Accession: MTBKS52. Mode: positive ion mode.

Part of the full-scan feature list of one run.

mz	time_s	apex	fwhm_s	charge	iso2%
114.973	203	1.2e1	4	-	-
114.091	203	1.2e1	3	-	-
143.953	204	7.0e0	5	-	-
568.117	205	1.7e1	3	-	-
139.994	206	6.5e0	4	-	-
259.108	206	1.4e1	7	-	-
145.929	207	1.5e1	9	-	-
303.136	209	1.1e1	5	-	-
100.510	210	1.0e1	5	-	-
171.997	210	9.1e0	6	-	-
126.954	210	8.1e0	3	-	-
117.932	210	9.2e0	10	-	-
110.016	211	1.2e1	5	-	-
141.959	211	4.9e1	12	-	-
611.155	211	3.4e1	4	-	-
169.978	211	1.2e1	6	-	-
158.006	212	2.8e1	8	-	-
112.016	212	1.7e1	19	-	-
117.093	213	2.3e1	3	-	-
236.942	213	8.3e0	3	-	-
702.200	214	2.2e1	3	-	-
468.044	214	8.0e0	2	-	-
457.115	214	2.4e1	4	-	-
594.787	214	2.2e1	3	-	-
111.985	214	1.4e1	6	-	-
116.075	214	6.1e0	6	-	-
100.506	215	8.1e0	5	-	-
130.007	215	1.5e1	7	-	-
114.972	215	1.1e1	10	-	-
258.887	215	8.1e0	4	-	-
263.140	215	7.1e0	4	-	-
293.113	216	1.3e1	3	-	-
110.018	216	1.1e1	3	-	-
102.014	217	1.6e1	9	-	-
563.137	217	5.1e1	3	-	-
115.965	217	1.8e1	14	-	-
112.013	218	1.1e1	7	-	-
130.161	219	2.0e1	3	-	-
112.958	219	1.2e1	4	-	-
111.983	220	1.8e1	8	-	-
182.988	220	9.1e0	4	-	-
159.966	221	1.4e1	7	-	-
565.145	221	1.1e1	4	-	-
141.959	221	4.6e1	8	-	-
479.070	222	1.7e1	3	-	-
171.991	222	8.5e0	3	-	-
158.002	222	2.9e1	14	-	-
114.973	223	1.4e1	8	-	-
186.960	223	4.1e1	12	-	-
117.936	224	1.1e1	9	-	-
436.179	225	4.3e1	4	-	-
128.951	226	4.2e1	4	-	-
130.015	226	1.2e1	6	-	-
408.173	226	2.3e1	3	-	-
112.015	227	1.7e1	5	-	-
114.967	227	1.4e1	5	-	-
143.957	227	8.1e0	3	-	-
597.139	228	5.2e1	4	-	-
925.628	228	1.6e1	4	-	-
1743.438	228	1.4e1	4	1	-
339.548	228	1.3e1	5	-	-
605.107	228	1.2e1	4	-	-
100.506	228	1.0e1	4	-	-
629.129	228	1.0e1	3	-	-
332.219	228	9.1e0	3	-	-
597.150	229	4.6e1	6	-	-
1742.456	229	3.8e1	4	-	-
675.076	229	2.6e1	3	-	-
1217.200	229	2.5e1	3	-	-
678.051	229	1.4e1	3	-	-
683.060	229	1.4e1	5	-	-
111.988	229	1.1e1	4	-	-
318.204	229	1.5e1	4	-	-
580.547	229	1.1e1	5	-	-
318.034	230	2.4e1	4	-	-
609.598	230	1.3e1	6	-	-
684.073	230	7.1e0	3	-	-
629.118	230	1.4e1	4	-	-
1213.203	231	1.0e1	5	-	-
635.061	231	3.6e1	5	-	-
349.138	231	1.2e1	2	-	-
169.975	231	1.2e1	4	-	-
615.123	231	1.2e1	5	-	-
1215.181	232	4.4e1	3	-	-
128.951	232	4.1e1	3	-	-
350.171	232	7.1e0	4	-	-
635.075	233	4.7e1	4	-	-
600.094	233	3.6e1	3	-	-
340.536	233	8.1e0	3	-	-
1198.194	233	2.3e1	4	-	-
549.134	234	9.1e0	3	-	-
664.075	234	3.3e1	2	-	-
209.152	235	4.2e1	4	-	-
110.018	235	9.1e0	5	-	-
666.068	236	3.0e1	4	-	-
614.328	236	1.5e1	2	-	-
662.066	236	1.4e1	5	-	-
724.081	236	1.3e1	5	-	-
139.986	237	9.6e0	7	-	-
787.193	238	2.4e1	4	-	-
114.970	238	1.3e1	4	-	-
128.950	238	4.5e1	7	-	-
640.259	238	2.5e1	5	-	-
112.955	238	1.3e1	8	-	-
728.196	239	3.6e1	4	-	-
111.983	239	1.7e1	7	-	-
128.955	239	4.6e1	9	-	-
141.958	239	4.5e1	11	-	-
291.173	239	4.0e1	3	-	-
154.986	239	1.7e1	3	-	-
191.142	242	2.4e1	2	-	-
115.962	242	1.4e1	5	-	-
114.972	242	1.2e1	3	-	-
227.174	242	8.8e0	4	-	-
102.014	243	1.4e1	9	-	-
272.113	243	3.4e1	2	-	-
100.508	243	9.0e0	8	-	-
1185.214	244	3.4e1	4	-	-
618.555	244	2.6e1	2	-	-
1131.302	244	3.7e1	2	-	-
452.226	244	3.5e1	3	-	-
330.546	244	3.4e1	5	-	-
445.109	244	2.8e1	3	-	-
708.067	244	2.7e1	4	-	-
594.119	244	1.8e1	3	-	-
901.639	245	2.6e1	2	-	-
529.124	245	1.5e1	4	-	-
259.202	245	4.7e1	2	-	-
1695.471	245	3.2e1	3	-	-
603.109	245	2.9e1	4	-	-
280.024	245	1.9e1	4	-	-
171.992	245	9.1e0	3	-	-
116.975	245	7.1e0	6	-	-
1294.185	246	3.1e1	3	-	-
927.171	246	2.4e1	5	-	-
787.599	246	1.8e1	2	-	-
674.047	246	1.1e1	5	-	-
436.017	247	3.3e1	4	-	-
677.135	247	1.4e1	2	-	-
660.061	247	1.1e1	3	-	-
612.150	247	2.0e1	5	-	-
159.100	248	1.8e1	3	-	-
100.512	248	9.8e0	4	-	-
336.020	249	9.1e0	3	-	-
587.131	250	5.1e1	4	-	-
159.969	250	8.1e0	5	-	-
558.041	251	8.1e0	4	-	-
330.552	251	3.4e1	6	-	-
102.013	252	1.4e1	3	-	-
155.072	252	1.6e1	3	-	-
100.509	253	8.1e0	7	-	-
177.052	254	2.5e1	3	-	-
111.986	254	2.2e1	3	-	-
117.940	255	1.2e1	10	-	-
757.213	255	1.5e1	4	-	-
237.188	256	4.1e1	3	-	-
171.990	256	9.1e0	4	-	-
179.046	257	8.5e0	4	-	-
169.976	257	1.2e1	3	-	-
581.163	257	8.1e0	4	-	-
650.087	258	5.0e1	4	-	-
529.036	258	4.3e1	3	-	-
633.122	258	2.8e1	4	-	-
114.970	258	7.2e0	4	-	-
339.078	258	2.5e1	3	-	-
649.573	258	1.0e1	3	-	-
611.177	259	2.1e1	4	-	-
738.041	259	1.1e1	3	-	-
143.960	259	1.4e1	7	-	-
111.981	260	1.8e1	6	-	-
111.520	260	6.1e0	3	-	-
112.014	260	2.1e1	4	-	-
169.968	260	9.1e0	5	-	-
110.018	261	1.8e1	6	-	-
115.965	261	1.5e1	8	-	-
159.966	261	1.2e1	11	-	-
547.145	261	7.1e0	5	-	-
171.996	262	1.0e1	8	-	-
186.958	262	4.0e1	6	-	-
115.962	263	1.3e1	3	-	-
112.960	263	1.2e1	4	-	-
139.028	263	7.1e0	3	-	-
202.086	264	2.2e1	8	-	-
566.156	265	3.5e1	5	-	-
1434.243	265	6.1e0	3	-	-
771.209	265	3.8e1	3	-	-
649.125	265	2.8e1	4	-	-
559.057	265	2.7e1	3	-	-
663.125	265	2.7e1	3	-	-
177.055	265	2.1e1	3	-	-
841.120	266	4.9e1	4	-	-
340.050	266	2.4e1	3	-	-
785.180	266	2.2e1	2	-	-
820.188	266	1.8e1	4	-	-
540.212	266	1.4e1	3	-	-
340.557	266	1.0e1	4	-	-
219.103	266	3.5e1	3	-	-
111.988	266	1.4e1	6	-	-
139.988	266	8.7e0	3	-	-
786.359	266	8.1e0	8	-	-
